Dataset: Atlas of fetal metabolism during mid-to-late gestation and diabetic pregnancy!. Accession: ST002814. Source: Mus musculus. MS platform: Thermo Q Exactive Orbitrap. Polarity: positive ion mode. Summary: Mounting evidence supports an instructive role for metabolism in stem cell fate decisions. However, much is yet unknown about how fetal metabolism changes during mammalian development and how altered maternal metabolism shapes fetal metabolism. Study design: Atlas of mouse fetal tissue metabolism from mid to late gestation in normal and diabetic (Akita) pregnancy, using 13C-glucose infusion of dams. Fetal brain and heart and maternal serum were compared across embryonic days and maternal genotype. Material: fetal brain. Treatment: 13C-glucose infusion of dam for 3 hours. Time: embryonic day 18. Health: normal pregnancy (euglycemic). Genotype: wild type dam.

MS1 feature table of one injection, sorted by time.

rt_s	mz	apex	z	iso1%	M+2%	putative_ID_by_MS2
103	482.3221	4.8e5	-	-	-
103	563.6072	4.4e5	-	-	-
103	314.2675	4.3e5	-	-	-
103	170.1531	4.0e5	-	-	-
103	320.2545	4.0e5	-	-	-
103	526.2905	2.9e5	-	-	-
103	109.1010	2.6e5	-	-	-
103	226.2156	2.1e5	-	-	-
103	283.1159	2.1e5	-	-	-
103	270.2779	1.9e5	-	-	-
106	258.2779	9.0e6	1	15	-
106	496.3373	5.0e6	1	30	7	LPC 16:0, C24H50NO7P [M+H]+
106	163.1321	4.4e6	1	9	-
106	288.2880	1.2e6	1	14	-
106	180.1586	1.2e6	-	-	-
106	522.3535	6.7e5	1	43	-
106	209.1527	6.2e5	-	-	-
106	292.2387	4.5e5	-	-	-
106	454.2907	3.9e5	-	-	-
106	310.2360	3.3e5	-	-	-
106	419.1680	3.1e5	-	-	-
106	316.3195	2.7e5	-	-	-
106	400.3402	2.5e5	-	-	-
106	300.2885	2.2e5	-	-	-
106	172.1688	1.9e5	-	-	-
106	207.1581	1.9e5	-	-	-
109	230.2469	1.8e7	1	15	1
109	282.2646	2.1e6	-	-	-
109	227.1631	1.6e6	1	17	-
109	186.1480	6.9e5	-	-	-
109	264.2079	6.1e5	-	-	-
109	171.1483	5.3e5	-	-	-
109	494.3217	4.0e5	-	-	-
109	262.2000	4.0e5	-	-	-
109	225.1475	3.9e5	-	-	-
109	468.3066	2.9e5	-	-	-
109	244.1897	2.7e5	-	-	-
109	182.1533	2.1e5	-	-	-
109	218.1376	2.0e5	-	-	-
109	187.1256	1.9e5	-	-	-
109	155.1059	1.8e5	-	-	-
112	172.1324	1.5e6	1	11	-
112	241.1898	7.9e5	1	13	-
112	344.2260	4.4e5	-	-	-
112	388.2522	2.7e5	-	-	-
112	244.2263	2.4e5	-	-	-
112	272.2571	1.9e5	-	-	-
115	300.1999	7.8e5	-	-	-
115	152.1274	7.7e5	-	-	-
115	165.1113	5.9e5	-	-	-
115	182.1379	4.6e5	-	-	-
115	230.1389	2.5e5	-	-	-
115	229.1901	2.1e5	-	-	-
118	192.1586	3.2e7	1	9	-	Triisopropanolamine, C9H21NO3 [M+H]+
118	256.1740	1.2e6	-	-	-
118	143.1060	1.1e6	-	-	-
118	167.1059	1.0e6	1	7	-
118	185.1164	9.9e5	-	-	-
118	275.1412	9.4e5	-	-	-
118	239.1476	7.8e5	-	-	-
118	174.1481	5.3e5	-	-	-
118	302.1946	3.6e5	-	-	-
118	184.0596	2.5e5	-	-	-
118	246.2415	2.1e5	-	-	-
118	216.1582	1.7e5	-	-	-
121	247.1654	1.9e6	1	15	-
121	195.1219	5.3e5	-	-	-
121	184.1324	4.4e5	-	-	-
121	160.1325	2.9e5	-	-	-
121	212.1482	2.0e5	-	-	-
121	202.1430	1.9e5	-	-	-
121	185.1276	1.8e5	-	-	-
124	171.1120	2.2e6	-	-	-	C8H15N2O2+
124	304.2593	1.2e6	-	-	-
124	282.2202	4.9e5	-	-	-
124	302.2439	4.4e5	1	16	-
124	114.0911	3.8e5	-	-	-	C6H12NO+
124	124.0865	2.5e5	-	-	-
124	383.3248	1.8e5	1	32	-
127	385.3404	5.1e5	1	27	-
127	342.3096	4.6e5	-	-	-
127	190.1065	3.3e5	-	-	-	C8H16NO4+
127	282.3214	2.5e5	-	-	-
127	282.2430	2.5e5	-	-	-
130	313.3196	3.8e5	-	-	-
130	181.0252	3.7e5	-	-	-
134	198.0517	6.9e5	-	-	-
134	188.1273	3.8e5	-	-	-
134	282.3079	2.4e5	-	-	-
134	151.0958	2.3e5	-	-	-
137	282.3252	3.8e5	-	-	-
140	298.0952	1.5e6	1	15	4
146	148.0420	2.0e5	-	-	-	C5H10NO2S+
146	246.1687	1.7e5	1	15	-
152	123.0549	5.9e6	1	7	-	C6H6N2O [M+H]+
152	144.9815	2.1e5	-	-	-
162	153.0652	9.8e5	1	7	-	C7H8N2O2 [M+H]+
165	146.0264	6.0e5	-	-	-	C5H8NO2S+
172	234.0759	1.2e6	1	7	-
181	232.1533	6.9e5	1	18	26
191	283.1022	2.3e5	1	13	-
191	151.0608	1.7e5	1	9	-
198	242.0987	1.3e6	1	9	1
201	220.1168	1.2e7	1	10	1	pantothenic acid, C9H17NO5 [M+H]+
201	134.0265	4.6e5	1	5	-
201	202.1065	1.9e5	1	9	-
204	220.1125	1.9e5	-	-	-
207	268.1026	7.9e5	1	12	2	C10H14N5O4+
211	323.1795	1.7e5	1	16	-
214	258.1071	2.2e5	1	12	-
224	136.0612	1.5e6	1	6	-
224	141.0652	1.4e6	1	7	-	C6H9N2O2+
224	132.0650	4.1e5	1	10	9	C5H10NO3+
224	168.0317	2.2e5	1	6	7
230	218.1376	3.6e5	-	-	-
234	114.0660	4.7e6	1	4	-
234	166.0723	7.1e5	1	8	-
240	166.0854	2.8e7	1	10	-	C9H11NO2 [M+H]+
240	120.0804	3.1e6	1	8	-	C8H10N+
240	158.1169	1.7e6	1	8	-	C8H16NO2+
240	241.1533	5.0e5	1	12	-
240	377.1719	4.7e5	1	18	4
240	229.1534	1.8e5	1	12	-
243	166.0723	7.0e5	1	8	-
243	226.0810	3.9e5	1	10	-
243	166.1094	1.9e5	1	12	-
246	298.1129	4.3e5	1	12	-
253	137.0802	1.9e5	-	-	-
256	302.1230	5.5e5	1	16	-
259	240.1078	5.6e5	1	10	-	C9H14N5O3+
259	88.0758	5.1e5	1	4	-
263	137.0451	9.3e6	1	7	-
266	268.1389	2.2e6	1	13	1
266	159.0270	6.0e5	1	7	-
266	219.0964	5.8e5	-	-	-
266	343.1877	3.6e5	1	13	5
266	228.0966	3.1e5	1	13	-
266	132.1171	2.6e5	1	8	-
266	262.1634	2.2e5	1	14	-
266	222.1064	1.9e5	1	20	14
266	175.0008	1.9e5	1	7	11
266	132.0961	1.8e5	-	-	-
269	132.1013	2.6e7	1	0	-
269	144.1012	2.9e6	1	8	-	C7H14NO2+
269	162.0753	2.3e6	1	19	18	Glutamic acid gamma methyl ester, C6H11NO4 [M+H]+
269	133.1047	1.9e6	1	3	-
269	209.0910	9.5e5	1	11	-	Kynurenine, C10H12N2O3 [M+H]+
269	112.0504	3.5e5	1	4	-
269	217.0671	1.8e5	1	8	-
272	154.9895	2.3e5	-	-	-
276	132.1177	2.4e5	-	-	-
279	204.1220	1.8e7	1	15	22	C9H18NO4+
279	121.0716	1.8e6	1	5	-
279	130.0494	1.8e5	-	-	-
282	86.0966	1.0e6	1	5	-
282	132.0845	2.3e5	1	8	-
285	118.0716	2.4e5	-	-	-
288	118.0716	3.3e5	1	7	-
288	286.0952	3.0e5	1	14	-
288	150.0372	1.8e5	-	-	-
291	133.0312	1.8e6	1	5	4
291	189.0860	7.0e5	1	12	17	Aceglutamide, C7H12N2O4 [M+H]+
291	118.0815	2.5e5	-	-	-
291	118.0824	2.2e5	-	-	-
294	118.0859	3.7e7	1	0	-
294	150.0576	2.3e7	1	0	5	Methionine, C5H11NO2S [M+H]+
294	119.0892	2.0e6	1	2	-
294	151.0609	1.5e6	1	2	6
294	248.1479	6.7e5	1	20	-	CAR 4:0;O, C11H21NO5 [M+H]+
294	291.0683	5.7e5	1	13	-
294	361.1440	3.4e5	1	13	9
294	104.0528	2.7e5	1	8	-
294	307.0421	2.4e5	1	16	10
294	250.1545	2.1e5	1	12	11
298	269.0865	1.0e6	1	13	2
298	148.0597	3.3e5	1	9	23
298	118.0894	2.1e5	1	14	79
304	205.0962	8.3e6	1	12	-	C11H13N2O2+
304	188.0697	2.8e6	1	12	-
304	227.0779	5.7e5	1	11	-
304	409.1848	3.9e5	1	26	-	C22H25N4O4+
304	416.1827	3.6e5	1	21	-
304	473.1754	3.5e5	1	22	-
304	146.0593	2.1e5	1	8	-
304	243.0517	2.0e5	1	12	-
310	139.0496	1.0e6	1	6	-
310	157.0600	2.1e5	1	7	-
310	134.1169	1.9e5	1	8	-
313	138.0543	4.0e6	1	7	2
313	315.1566	3.6e5	1	12	4
316	201.0513	5.9e5	1	6	-
316	223.0330	1.7e5	-	-	-
320	134.1170	2.0e5	1	8	-
320	194.0473	1.9e5	1	11	-
323	244.0916	3.3e6	1	9	1
323	148.0961	1.1e6	1	7	-	C6H14NO3+
323	487.1757	8.4e5	1	20	5
323	175.0705	4.9e5	1	15	14
323	455.1781	2.3e5	1	15	12
326	104.0705	1.7e6	-	-	-
326	112.0504	9.3e5	1	5	-
326	72.0811	5.5e5	1	5	-
326	127.0498	4.3e5	1	5	-
326	266.0732	3.4e5	1	9	-
332	329.1721	3.1e5	1	11	-
336	282.1181	8.0e5	1	11	-
336	267.0572	3.6e5	1	11	-
336	173.0913	2.5e5	1	8	-
336	84.0810	1.9e5	-	-	-
336	373.1695	1.7e5	1	13	-
339	130.0857	1.5e7	1	0	1	C6H12NO2+
339	170.0915	3.5e6	1	7	-	C7H12N3O2+
339	131.0890	1.2e6	1	3	-
339	341.1721	7.8e5	1	13	5
339	152.0559	2.0e5	-	-	-
345	166.0715	2.6e5	1	10	-
349	116.0703	1.2e8	1	10	4
352	116.0740	1.0e6	-	-	-
352	133.0601	6.9e5	1	6	-
352	116.0378	4.9e5	-	-	-
352	189.1223	2.5e5	1	12	15
352	116.0773	2.3e5	1	17	-
352	115.0501	2.2e5	-	-	-
355	116.0574	1.3e6	1	9	6
355	116.0663	1.3e6	1	8	6
355	116.0854	9.8e5	1	13	8
355	116.0368	6.4e5	1	10	6
355	116.1036	4.7e5	1	11	7
355	116.0628	3.5e5	-	-	-
355	116.0531	2.6e5	-	-	-
355	116.0875	2.2e5	-	-	-
358	116.0703	1.4e8	1	10	-
358	327.1564	2.2e6	1	16	7
358	231.1326	2.1e6	1	19	13	C10H19N2O4+
358	70.0655	9.4e5	1	11	6
358	120.0835	6.5e5	1	17	-
358	136.0750	6.3e5	1	8	-
358	117.0676	5.2e5	-	-	-
358	138.0518	4.7e5	-	-	-
358	250.0495	3.3e5	1	9	-
361	182.0803	7.4e6	1	10	1	Tyrosine, C9H11NO3 [M+H]+
361	119.0801	2.0e6	1	2	6
361	165.0538	4.7e5	1	10	-
361	116.0613	3.7e5	-	-	-
361	116.0790	3.3e5	1	11	-
361	229.1534	2.0e5	-	-	-
365	116.0838	1.3e6	1	10	6
365	161.0912	3.1e5	-	-	-
368	146.0804	8.9e5	1	6	-
368	166.0523	5.1e5	-	-	-
368	116.1028	3.1e5	-	-	-
371	143.0808	9.3e5	1	7	-
371	116.0752	4.7e5	-	-	-
371	162.0876	4.4e5	1	10	-
374	197.0887	4.7e5	1	7	-
377	162.1116	8.7e7	1	8	1	C7H16NO3+
377	160.1325	1.5e7	1	9	5
377	122.0808	2.4e6	1	4	-
377	385.1266	5.7e5	1	15	-	C14H20N6O5S [M+H]+
377	333.1669	4.3e5	1	11	-
377	163.1088	3.1e5	-	-	-
377	203.1381	2.0e5	-	-	-
380	146.1169	5.5e6	1	8	-	C7H16NO2+
380	175.1069	4.9e6	1	7	-
380	162.1172	3.0e5	-	-	-
380	162.1207	1.9e5	-	-	-
383	162.0567	2.4e5	-	-	-
386	104.0705	2.5e6	1	4	-
386	247.0564	4.6e5	1	12	-
390	259.0911	2.6e6	1	13	2	C10H15N2O6+
390	284.1324	6.0e5	1	12	20
390	203.0516	3.2e5	1	21	10
393	322.1049	2.2e5	1	13	-
393	192.0493	2.1e5	-	-	-
396	349.1157	3.6e6	1	14	4	C12H21N4O6S+
396	315.1566	3.6e5	1	12	5
396	241.1282	2.3e5	1	10	-
403	229.1171	1.2e6	-	-	-
403	205.0674	8.2e5	1	13	6
403	134.0806	7.6e5	1	5	-
403	194.0837	5.2e5	1	9	6
403	406.1297	2.2e5	1	19	-
406	212.0939	2.8e7	1	8	5	C7H18NO4S+
406	310.1115	5.4e5	1	15	10
406	148.0961	4.6e5	1	7	-
406	120.0803	4.1e5	-	-	-
406	332.0932	3.6e5	1	17	-
406	142.0468	3.5e5	-	-	-
406	429.1693	1.9e5	1	17	-
409	120.0652	4.4e7	1	0	1	C4H10NO3+
409	191.1017	2.7e6	1	8	-
409	102.0549	2.6e6	1	5	-
409	121.0685	1.9e6	1	2	-
409	74.0604	8.4e5	1	3	-
409	331.1514	7.0e5	1	12	5
409	276.1901	6.4e5	1	13	-	C12H26N3O4+
412	263.0722	1.2e6	1	11	-
412	120.0298	2.8e5	-	-	-
412	120.0616	2.7e5	-	-	-
412	212.0599	2.2e5	-	-	-
412	120.0997	2.1e5	-	-	-
412	212.0836	2.0e5	-	-	-
415	360.1479	2.0e5	1	12	-
418	245.0789	1.1e6	1	6	5
418	170.0568	7.8e5	-	-	-
418	495.1068	2.8e5	-	-	-
418	188.1021	1.9e5	-	-	-
421	132.0653	1.2e7	1	5	-
421	174.0865	4.1e5	-	-	-
421	258.1200	4.1e5	-	-	-
421	336.0852	3.0e5	-	-	-
421	343.1514	2.6e5	-	-	-
425	258.1085	1.6e8	1	9	1
425	143.0478	5.6e6	1	2	5
425	261.1186	1.1e6	-	-	-
425	362.0815	1.1e6	-	-	-
425	284.1048	8.7e5	-	-	-
425	167.0476	7.0e5	-	-	-
425	259.1063	5.9e5	-	-	-
425	124.9985	3.7e5	-	-	-
425	262.1016	3.4e5	-	-	-
425	361.0855	2.8e5	-	-	-
425	184.0723	2.4e5	-	-	-	C5H15NO4P [M]+
425	283.1087	2.4e5	-	-	-
425	104.1069	2.2e5	-	-	-
425	231.1441	2.1e5	-	-	-
425	126.0592	1.7e5	-	-	-
428	126.0215	7.9e7	1	2	5
428	251.0353	2.2e7	1	4	8
428	147.0756	7.8e6	-	-	-	Glutamine, C5H10N2O3 [M+H]+
428	376.0490	3.9e6	1	5	13
428	133.0731	3.2e6	-	-	-
428	108.0112	2.9e6	-	-	-
428	93.0650	2.2e6	-	-	-
428	501.0632	1.7e6	1	13	17
428	149.0823	1.3e6	-	-	-
428	626.0772	1.1e6	1	18	27
428	518.0896	7.6e5	1	14	-
428	393.0754	7.5e5	-	-	-
428	258.0903	4.1e5	-	-	-
428	258.1354	3.8e5	-	-	-
428	258.1306	1.8e5	-	-	-
431	90.0550	7.9e6	1	10	6
431	465.0961	7.4e5	1	16	-
431	126.0372	7.0e5	-	-	-
431	127.0208	5.9e5	-	-	-
431	126.0167	4.7e5	-	-	-
431	127.0186	2.7e5	-	-	-
431	257.0787	2.4e5	-	-	-
431	126.0310	2.3e5	-	-	-
434	215.0684	4.1e6	1	14	8
434	130.0495	3.5e6	-	-	-
434	389.1771	2.6e6	1	13	-
434	218.0784	1.1e6	-	-	-
434	148.0030	5.8e5	-	-	-
434	126.0265	4.9e5	-	-	-
434	126.0054	4.2e5	-	-	-
434	590.1102	3.8e5	-	-	-
434	132.1041	3.3e5	-	-	-
434	72.0551	2.7e5	-	-	-
434	468.1067	2.4e5	-	-	-
434	126.0126	2.3e5	-	-	-
434	715.1234	1.8e5	-	-	-
437	132.0802	3.9e6	-	-	-
437	132.0859	3.3e6	-	-	-
437	132.0698	3.2e6	-	-	-
437	132.0679	1.9e6	-	-	-
437	507.1181	2.0e5	-	-	-
440	132.0761	9.7e8	1	0	-	Creatine, C4H9N3O2 [M+H]+
440	263.1446	2.2e7	1	9	1	C8H19N6O4+
440	133.0732	1.1e7	1	5	-
440	148.0789	7.1e6	-	-	-
440	264.1415	3.7e5	-	-	-
440	87.0787	3.6e5	-	-	-
440	272.0894	2.6e5	-	-	-
443	133.0793	4.4e7	1	2	1
443	132.0594	9.0e6	1	5	-
443	132.0709	6.5e6	-	-	-
443	132.0828	2.3e6	-	-	-
443	132.0876	1.4e6	-	-	-
443	230.0945	3.1e5	-	-	-
443	789.1257	2.3e5	-	-	-
446	132.0923	9.3e6	1	4	-
446	132.0612	5.5e6	1	8	-
446	132.0575	4.1e6	1	10	-
446	348.0682	2.9e6	1	12	3
446	664.1127	2.0e6	1	33	12
446	132.1156	1.5e6	-	-	-
446	114.0659	1.4e6	-	-	-
446	278.1443	6.3e5	1	18	20
446	522.1177	2.2e5	-	-	-
446	667.1202	1.8e5	-	-	-
449	90.0550	4.7e6	-	-	-
449	133.0601	2.1e6	-	-	-
449	132.0965	1.6e6	-	-	-
449	132.0549	1.6e6	-	-	-
449	343.1624	9.3e5	1	18	-
449	110.0268	8.2e5	-	-	-
449	332.5598	7.7e5	2	26	-
449	147.0946	4.9e5	-	-	-
